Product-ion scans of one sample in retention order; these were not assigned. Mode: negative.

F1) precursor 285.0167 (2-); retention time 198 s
dominant (above 70% of base peak): 257.0215. major (30-70%): 217.4454. minor (10-30%): 264.9896, 244.9843, 216.9895, 60.6826. trace (below 10%): 150.0459, 115.7537, 61.6750, 116.2850.

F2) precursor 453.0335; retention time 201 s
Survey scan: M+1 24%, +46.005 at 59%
dominant (above 70% of base peak): 453.0349. major (30-70%): 213.0137. minor (10-30%): 255.2344, 143.0104. trace (below 10%): 256.2372, 373.0016, 310.9212, 406.1182, 194.1072.

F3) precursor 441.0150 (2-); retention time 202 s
dominant (above 70% of base peak): 441.0158. trace (below 10%): 218.9381, 96.9590, 60.6312, 57.1875, 76.3030, 52.1948, 116.7776.

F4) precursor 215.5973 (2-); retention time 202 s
dominant (above 70% of base peak): 215.5984, 194.9876. major (30-70%): 166.9920, 125.8722, 60.8191. minor (10-30%): 195.0053, 55.7544, 76.8803, 128.9949, 58.9723.

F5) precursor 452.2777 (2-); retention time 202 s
dominant (above 70% of base peak): 255.2330. minor (10-30%): 213.0137, 218.9368. trace (below 10%): 196.0375, 143.0113, 411.9878, 60.6303, 196.2962, 71.0632, 252.1421.

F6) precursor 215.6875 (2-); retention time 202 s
dominant (above 70% of base peak): 194.9866. major (30-70%): 166.9912, 125.8722, 195.0055, 128.9946, 157.8623, 60.8609. minor (10-30%): 94.7731, 114.6696, 147.6085.

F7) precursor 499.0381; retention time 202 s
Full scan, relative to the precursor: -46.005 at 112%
dominant (above 70% of base peak): 453.0329. minor (10-30%): 163.0577, 479.0028, 185.8136, 160.8577.

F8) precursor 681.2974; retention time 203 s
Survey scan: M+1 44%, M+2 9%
dominant (above 70% of base peak): 78.9579. major (30-70%): 217.9509, 681.2996. minor (10-30%): 453.0355, 289.1390, 323.2715, 104.1372, 466.3917.

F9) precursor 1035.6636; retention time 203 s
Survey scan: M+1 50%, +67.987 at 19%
dominant (above 70% of base peak): 255.2326. major (30-70%): 480.3073. minor (10-30%): 769.3065, 562.7413, 194.8729, 860.6699, 826.0228, 706.1168, 415.8430.

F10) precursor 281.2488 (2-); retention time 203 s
dominant (above 70% of base peak): 281.2486. minor (10-30%): 240.9882. trace (below 10%): 260.9980, 217.5034, 194.9864, 232.9819, 60.6812, 253.3693, 262.6824, 260.2527.

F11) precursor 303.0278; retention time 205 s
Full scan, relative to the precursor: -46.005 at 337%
dominant (above 70% of base peak): 257.0215. major (30-70%): 217.1535, 282.9810, 216.9888. minor (10-30%): 262.9933, 171.9430, 74.0038, 87.9272. trace (below 10%): 105.9044.

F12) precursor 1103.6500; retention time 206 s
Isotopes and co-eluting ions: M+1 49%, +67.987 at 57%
dominant (above 70% of base peak): 112.9845, 173.0252, 432.0634. major (30-70%): 461.2347, 932.1295, 78.0220.

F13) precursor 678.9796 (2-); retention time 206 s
dominant (above 70% of base peak): 166.9918. major (30-70%): 60.9822, 60.9856, 236.5909, 77.5438, 122.2743. minor (10-30%): 525.8694, 259.3032, 63.2746, 440.2076.

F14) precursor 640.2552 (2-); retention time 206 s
dominant (above 70% of base peak): 302.2423, 78.9579, 60.9891. major (30-70%): 536.2480, 77.5509, 204.5426, 320.3416, 459.4554, 166.8513, 226.6743.

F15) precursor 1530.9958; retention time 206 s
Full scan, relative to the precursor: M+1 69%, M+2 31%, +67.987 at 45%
dominant (above 70% of base peak): 255.2332. major (30-70%): 480.3085. minor (10-30%): 711.1709, 302.1862, 1042.1060, 483.8009, 356.5930, 693.0167, 134.5586, 264.3021.

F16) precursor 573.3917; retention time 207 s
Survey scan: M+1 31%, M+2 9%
dominant (above 70% of base peak): 288.2929. major (30-70%): 214.9527. minor (10-30%): 513.3701, 224.0689. trace (below 10%): 60.9380, 78.9581, 288.2567, 390.2668, 122.9710.

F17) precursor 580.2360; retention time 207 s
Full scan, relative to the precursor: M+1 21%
dominant (above 70% of base peak): 78.9580. minor (10-30%): 224.0690, 210.0532, 536.2432, 218.9509, 255.2325. trace (below 10%): 535.5129, 66.0017, 577.5724, 367.0361.

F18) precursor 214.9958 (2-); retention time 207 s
dominant (above 70% of base peak): 194.9874. major (30-70%): 166.9922. minor (10-30%): 60.9674, 128.9955, 195.0057, 84.5019, 94.2054, 55.4089, 167.0098, 120.2317.

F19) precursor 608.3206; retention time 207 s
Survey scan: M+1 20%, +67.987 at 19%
dominant (above 70% of base peak): 214.8656. major (30-70%): 214.8386, 112.9845, 60.9664. minor (10-30%): 302.1871, 390.4691.

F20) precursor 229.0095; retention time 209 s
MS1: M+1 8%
dominant (above 70% of base peak): 229.0094.

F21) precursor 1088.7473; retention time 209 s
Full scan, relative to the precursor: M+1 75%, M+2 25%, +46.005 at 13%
dominant (above 70% of base peak): 197.1293, 1088.7417. major (30-70%): 155.0821, 256.2037, 143.1185, 893.6144, 765.2480, 984.4214, 737.3723, 186.1244.

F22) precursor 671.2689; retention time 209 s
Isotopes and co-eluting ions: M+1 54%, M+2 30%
dominant (above 70% of base peak): 215.3837. minor (10-30%): 60.8479, 302.2281, 231.6162, 97.2120, 101.4629, 109.5388, 71.5579, 114.2465, 70.1813.

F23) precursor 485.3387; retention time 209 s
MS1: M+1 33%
dominant (above 70% of base peak): 288.2922. trace (below 10%): 96.9589, 302.2282, 244.8070, 298.1021, 140.0104, 142.1290, 152.9731, 121.8454.

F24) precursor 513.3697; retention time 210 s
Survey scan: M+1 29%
dominant (above 70% of base peak): 288.2926. trace (below 10%): 224.0682, 78.9579, 513.3687, 168.0420, 215.2319, 60.9856, 302.2402, 381.7119, 367.8879.

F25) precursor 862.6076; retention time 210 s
dominant (above 70% of base peak): 60.9816, 213.0137. major (30-70%): 389.3399, 454.4175, 648.8423, 365.0013, 482.1855.

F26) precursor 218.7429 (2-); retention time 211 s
dominant (above 70% of base peak): 198.9807, 198.9995, 216.6685. major (30-70%): 178.9916, 170.9866, 60.7253, 132.9902. minor (10-30%): 190.9891, 134.7499, 163.3301.

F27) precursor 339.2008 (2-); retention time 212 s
dominant (above 70% of base peak): 339.2005. minor (10-30%): 215.4384. trace (below 10%): 183.0111, 318.9828, 278.9866, 60.8432, 290.9861, 298.9941, 342.4482, 286.3056.

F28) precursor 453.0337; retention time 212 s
dominant (above 70% of base peak): 255.2332. minor (10-30%): 256.2366, 453.0344, 196.0379. trace (below 10%): 213.0138, 78.9579, 143.0103, 140.0110, 214.0488, 268.0453.

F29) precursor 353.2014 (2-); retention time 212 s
dominant (above 70% of base peak): 353.2009. major (30-70%): 96.9590. minor (10-30%): 216.5019. trace (below 10%): 266.9868, 332.9960, 60.7354, 264.9893, 63.7167, 196.2180, 54.8605.

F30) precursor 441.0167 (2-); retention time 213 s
dominant (above 70% of base peak): 441.0161. minor (10-30%): 215.3032. trace (below 10%): 96.9586, 60.8591, 420.9890, 60.8622, 400.9894, 226.3358, 263.8880, 62.1808.

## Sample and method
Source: Mus musculus
Acquired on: Thermo Q Exactive HF-X Orbitrap
Preparation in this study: Flash-frozen liver crushed, extracted with water/methanol/MTBE with EquiSplash internal standard, reconstituted in IPA; RP C18 BEH LC, positive/negative switching, top 5 DDA on Q Exactive.
Study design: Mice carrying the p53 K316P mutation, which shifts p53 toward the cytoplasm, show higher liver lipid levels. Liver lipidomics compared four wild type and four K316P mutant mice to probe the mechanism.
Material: liver
Method: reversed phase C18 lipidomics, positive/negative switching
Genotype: p53 K316P mutant
Extract: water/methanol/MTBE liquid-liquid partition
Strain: C57BL/6J
Project: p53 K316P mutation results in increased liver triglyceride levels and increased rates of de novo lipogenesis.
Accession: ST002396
